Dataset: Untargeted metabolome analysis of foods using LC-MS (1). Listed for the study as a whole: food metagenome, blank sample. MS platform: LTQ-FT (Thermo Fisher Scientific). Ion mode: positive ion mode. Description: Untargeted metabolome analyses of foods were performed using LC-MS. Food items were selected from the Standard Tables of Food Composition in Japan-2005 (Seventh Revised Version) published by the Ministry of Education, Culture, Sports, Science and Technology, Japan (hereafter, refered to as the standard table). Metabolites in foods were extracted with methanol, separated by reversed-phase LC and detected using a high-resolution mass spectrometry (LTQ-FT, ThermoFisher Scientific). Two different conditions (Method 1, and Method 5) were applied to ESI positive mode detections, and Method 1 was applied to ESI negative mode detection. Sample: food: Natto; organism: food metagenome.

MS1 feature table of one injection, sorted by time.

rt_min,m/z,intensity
35.69,573.304,2.8e5
35.69,403.219,2.3e5
35.69,413.240,2.1e5
35.69,647.675,2.1e5
35.69,858.531,2.0e5
35.69,417.234,2.0e5
35.69,461.261,1.9e5
35.69,273.181,1.9e5
35.71,699.351,4.3e5
35.71,471.256,3.6e5
35.71,330.202,2.8e5
35.71,787.494,2.7e5
35.71,460.379,2.2e5
35.71,583.251,2.1e5
35.71,685.331,2.0e5
35.73,785.468,5.3e5
35.73,334.140,4.0e5
35.73,613.813,3.9e5
35.73,690.536,3.7e5
35.73,757.446,3.5e5
35.73,379.227,3.4e5
35.73,500.272,3.3e5
35.73,849.463,3.0e5
35.73,351.176,2.0e5
35.73,1077.460,1.9e5
35.76,743.431,7.9e5
35.76,552.466,3.0e5
35.76,468.761,2.8e5
35.76,531.278,2.5e5
35.76,289.195,2.5e5
35.76,431.250,2.4e5
35.76,516.303,2.1e5
35.78,690.571,5.5e5
35.78,613.843,5.1e5
35.78,306.145,3.6e5
35.78,590.323,3.3e5
35.78,394.615,3.3e5
35.78,1104.883,2.2e5
35.78,771.389,1.9e5
35.78,681.680,1.9e5
35.78,591.362,1.9e5
35.80,789.217,4.0e5
35.80,558.314,3.6e5
35.80,552.458,3.5e5
35.80,751.357,2.7e5
35.80,460.381,2.2e5
35.80,746.395,2.1e5
35.80,613.850,2.0e5
35.82,413.276,3.3e5
35.84,672.339,7.6e5
35.84,1100.514,2.9e5
35.84,806.394,2.3e5
35.87,690.563,5.2e5
35.87,647.308,4.0e5
35.87,330.202,3.0e5
35.87,424.969,2.8e5
35.87,435.272,2.5e5
35.87,442.266,2.4e5
35.89,800.405,7.0e5
35.89,318.202,5.4e5
35.89,433.134,4.1e5
35.89,265.155,3.0e5
35.89,1105.492,2.9e5
35.89,502.234,2.1e5
35.89,920.731,1.9e5
35.89,277.137,1.9e5
35.91,836.381,2.6e5
35.91,515.319,2.2e5
35.91,855.422,2.0e5
35.93,681.310,2.0e5
35.95,1037.446,6.1e5
35.95,543.314,2.5e5
35.95,350.716,2.3e5
35.95,700.425,2.1e5
35.98,646.341,6.7e5
35.98,508.751,5.4e5
35.98,350.171,4.7e5
35.98,682.010,3.7e5
35.98,479.250,3.4e5
35.98,465.235,2.4e5
35.98,596.340,2.2e5
35.98,682.336,2.1e5
36.00,676.331,5.1e5
36.00,690.549,4.7e5
36.00,690.331,3.5e5
36.00,738.332,2.8e5
36.00,639.323,2.0e5
36.00,1104.867,1.9e5
36.02,403.219,7.0e5
36.02,421.208,5.5e5
36.02,481.230,3.9e5
36.02,473.297,3.3e5
36.02,447.245,2.6e5
36.02,848.383,2.4e5
36.04,365.207,6.1e5
36.04,617.315,4.2e5
36.04,499.276,4.1e5
36.04,491.800,2.3e5
36.04,619.312,2.1e5
36.04,614.314,1.9e5
36.06,566.355,3.2e5
36.06,523.632,3.1e5
36.06,950.433,2.5e5
36.06,633.310,2.2e5
36.06,990.391,2.0e5
36.08,587.340,6.2e5
36.08,546.386,6.0e5
36.08,366.202,2.8e5
36.08,424.975,2.8e5
36.08,303.211,2.4e5
36.08,460.384,2.0e5
36.11,698.864,6.9e5
36.11,628.367,5.8e5
36.11,509.334,4.2e5
36.11,417.235,3.2e5
36.11,902.355,2.8e5
36.11,517.791,2.6e5
36.11,451.255,2.4e5
36.11,293.149,1.9e5
36.13,989.387,3.6e5
36.13,336.192,3.4e5
36.13,612.351,3.2e5
36.13,1050.477,2.8e5
36.13,600.760,2.5e5
36.13,620.268,2.4e5
36.13,681.682,2.1e5
36.15,306.679,6.5e5
36.15,586.309,2.3e5
36.15,528.303,2.2e5
36.17,573.818,3.4e5
36.17,480.761,2.8e5
36.17,394.617,2.7e5
36.17,509.754,2.5e5
36.17,380.218,2.3e5
36.17,704.344,1.9e5
36.20,614.835,3.6e5
36.20,750.332,2.2e5
36.22,1016.498,6.7e5
36.22,800.405,4.9e5
36.22,619.345,2.4e5
36.22,699.867,2.0e5
36.24,392.182,7.5e5
36.24,360.213,7.0e5
36.24,500.308,5.5e5
36.24,690.541,5.2e5
36.24,613.814,4.2e5
36.24,552.438,3.6e5
36.24,789.180,3.5e5
36.24,488.272,3.2e5
36.24,293.150,3.0e5
36.24,614.351,2.3e5
36.24,477.238,2.3e5
36.26,394.602,2.7e5
36.26,431.286,2.5e5
36.26,571.978,2.2e5
36.26,564.234,2.1e5
36.28,614.333,5.2e5
36.28,328.223,2.6e5
36.28,775.421,2.6e5
36.31,741.871,2.7e5
36.31,742.372,2.0e5
36.31,704.347,2.0e5
36.31,460.368,1.9e5
36.33,613.807,4.4e5
36.33,1227.663,3.6e5
36.33,552.429,3.1e5
36.33,332.218,2.1e5
36.35,633.360,5.8e5
36.35,949.431,5.7e5
36.35,747.404,5.0e5
36.35,613.823,4.7e5
36.35,394.233,1.9e5
36.35,595.166,1.9e5
36.38,246.188,5.7e5
36.38,672.357,4.1e5
36.38,839.346,2.5e5
36.40,517.715,4.4e5
36.40,914.557,3.3e5
36.40,645.455,3.0e5
36.40,1136.597,2.6e5
36.42,488.272,5.1e5
36.42,675.747,3.4e5
36.42,332.218,3.4e5
36.42,481.229,3.0e5
36.42,394.609,2.8e5
36.42,613.689,2.6e5
36.42,662.399,2.1e5
36.42,1104.864,2.0e5
36.42,601.261,1.9e5
36.45,463.255,5.0e5
36.45,576.397,3.1e5
36.45,774.352,2.4e5
36.45,1093.474,1.9e5
36.47,805.395,4.2e5
36.47,401.276,4.0e5
36.47,245.180,3.9e5
36.47,489.354,2.2e5
36.49,601.356,5.6e5
36.49,613.830,5.0e5
36.49,636.299,3.6e5
36.49,951.420,2.4e5
36.49,619.345,2.1e5
36.49,738.330,2.1e5
36.49,502.229,1.9e5
36.51,1050.550,1.9e5
36.54,296.694,6.1e5
36.54,592.382,4.4e5
36.54,525.777,3.3e5
36.54,631.341,3.1e5
36.54,479.298,2.3e5
36.54,297.127,2.0e5
36.56,557.330,4.4e5
36.56,552.772,3.1e5
36.56,552.459,2.8e5
36.56,645.346,2.2e5
36.56,460.386,2.1e5
36.56,1123.483,2.1e5
36.56,1066.027,2.0e5
36.56,620.268,1.9e5
36.56,502.239,1.9e5
36.58,690.573,5.8e5
36.58,613.846,5.5e5
36.58,711.020,4.8e5
36.58,789.223,4.1e5
36.58,552.467,3.7e5
36.58,563.832,3.3e5
36.58,605.293,2.7e5
36.58,483.071,2.1e5
36.58,458.297,2.0e5
36.61,525.293,7.7e5
36.61,451.255,7.4e5
36.61,768.369,5.3e5
36.61,562.070,4.6e5
36.61,472.313,4.4e5
36.61,1120.605,4.2e5
36.61,1124.107,4.0e5
36.61,516.971,3.7e5
36.61,1381.060,3.0e5
36.61,704.347,2.8e5
36.61,703.362,2.4e5
36.61,479.848,2.0e5
36.63,642.383,6.9e5
36.63,510.246,4.8e5
36.63,519.210,4.6e5
36.63,690.540,4.5e5
36.63,578.355,4.5e5
36.63,711.348,4.3e5
36.63,394.234,2.5e5
36.63,1066.525,2.4e5
36.63,540.314,2.3e5
36.65,789.191,3.8e5
36.65,810.437,3.2e5
36.65,387.260,2.5e5
36.65,509.232,2.4e5
36.65,579.293,1.9e5
36.65,559.276,1.9e5
36.67,785.405,5.2e5
36.67,364.187,3.0e5
36.70,711.681,4.6e5
36.70,629.351,3.0e5
36.70,822.346,2.7e5
36.72,690.552,5.2e5
36.72,862.385,4.6e5
36.72,1003.549,3.4e5
36.72,427.748,3.0e5
36.72,392.182,2.8e5
36.72,336.194,2.3e5
36.72,595.166,2.3e5
36.72,920.726,2.0e5
36.74,790.368,5.9e5
36.74,627.336,3.8e5
36.74,626.324,3.1e5
36.74,394.604,2.3e5
36.74,460.370,1.9e5
36.77,613.839,5.5e5
36.77,618.295,4.3e5
36.77,552.457,3.7e5
36.77,673.218,3.4e5
36.79,564.234,3.6e5
36.79,1381.066,2.9e5
36.79,711.019,2.6e5
36.79,703.331,2.5e5
36.79,505.751,2.1e5
36.79,682.338,2.0e5
36.81,403.198,7.4e5
36.81,950.417,6.4e5
36.81,625.823,5.2e5
36.81,761.405,5.1e5
36.81,301.212,3.1e5
36.81,574.418,2.9e5
36.81,1086.451,2.7e5
36.81,712.018,2.5e5
36.81,746.906,2.3e5
36.84,360.213,7.8e5
36.84,483.227,2.1e5
36.86,617.794,7.6e5
36.86,330.239,6.3e5
36.86,786.390,6.3e5
36.86,577.824,3.0e5
36.86,563.261,2.5e5
36.86,700.348,2.1e5
36.88,399.260,6.1e5
36.88,417.235,4.9e5
36.88,606.252,3.7e5
36.88,552.449,3.2e5
36.88,643.320,2.5e5
36.88,565.298,1.9e5
36.90,789.182,3.3e5
36.90,703.364,3.3e5
36.90,536.788,2.2e5
36.93,488.262,2.0e5
36.93,500.309,1.9e5
36.95,475.277,3.4e5
36.95,678.310,2.3e5
36.95,716.347,2.2e5
36.95,1033.509,2.1e5
36.97,621.325,7.4e5
36.97,641.789,3.6e5
36.97,392.218,3.4e5
36.97,623.377,2.3e5
36.97,776.302,2.1e5
36.99,245.186,7.8e5
36.99,403.255,5.6e5
36.99,690.565,5.6e5
36.99,613.834,5.2e5
36.99,568.826,3.8e5
36.99,552.456,3.5e5
36.99,424.971,2.8e5
36.99,394.616,2.8e5
36.99,1025.519,2.3e5
36.99,920.740,2.1e5
36.99,486.365,2.0e5
37.01,417.217,6.3e5
37.01,659.352,5.5e5
37.01,243.686,2.9e5
37.01,711.682,2.6e5
37.01,560.269,2.3e5
37.01,790.354,2.0e5
37.04,545.319,4.4e5
37.04,871.417,3.5e5
37.04,462.235,3.1e5
37.04,494.261,2.9e5
37.04,552.463,2.9e5
37.04,710.692,2.8e5
37.04,994.438,1.9e5
37.06,486.329,2.6e5
37.06,616.368,2.5e5
37.06,561.796,2.3e5
37.06,362.208,2.2e5
37.08,784.392,5.7e5
37.08,613.826,4.9e5
37.08,771.390,4.9e5
37.08,424.960,2.5e5
37.08,394.606,2.4e5
37.08,502.226,2.2e5
37.10,359.229,6.2e5
37.10,605.294,5.5e5
37.10,659.327,4.9e5
37.10,1381.053,2.5e5
37.10,754.363,1.9e5
37.10,770.387,1.9e5
37.13,408.213,7.1e5
37.13,1133.500,5.6e5
37.13,790.357,3.8e5
37.13,502.288,3.8e5
37.13,572.293,2.9e5
37.13,540.775,2.2e5
37.15,472.313,3.9e5
37.15,711.020,3.6e5
37.15,359.171,3.1e5
37.15,522.256,2.5e5
37.15,460.373,2.4e5
37.15,682.338,2.1e5
37.17,544.273,4.7e5
37.17,424.963,3.1e5
37.17,567.252,2.0e5
37.20,690.559,4.8e5
37.20,559.767,3.7e5
37.20,627.372,2.9e5
37.20,843.557,2.5e5
37.22,722.350,3.0e5
37.22,682.009,2.5e5
37.22,787.435,2.2e5
37.24,797.515,4.0e5
37.24,537.295,4.0e5
37.24,690.531,4.0e5
37.24,732.430,2.2e5
37.24,394.597,2.1e5
37.24,506.262,2.1e5
37.24,747.346,1.9e5
37.26,475.277,7.2e5
37.26,360.195,4.3e5
37.26,699.356,3.9e5
37.26,423.224,3.4e5
37.26,669.882,3.2e5
37.26,711.354,3.1e5
37.26,361.216,2.1e5
37.29,904.408,5.8e5
37.29,690.547,5.2e5
37.29,613.822,5.1e5
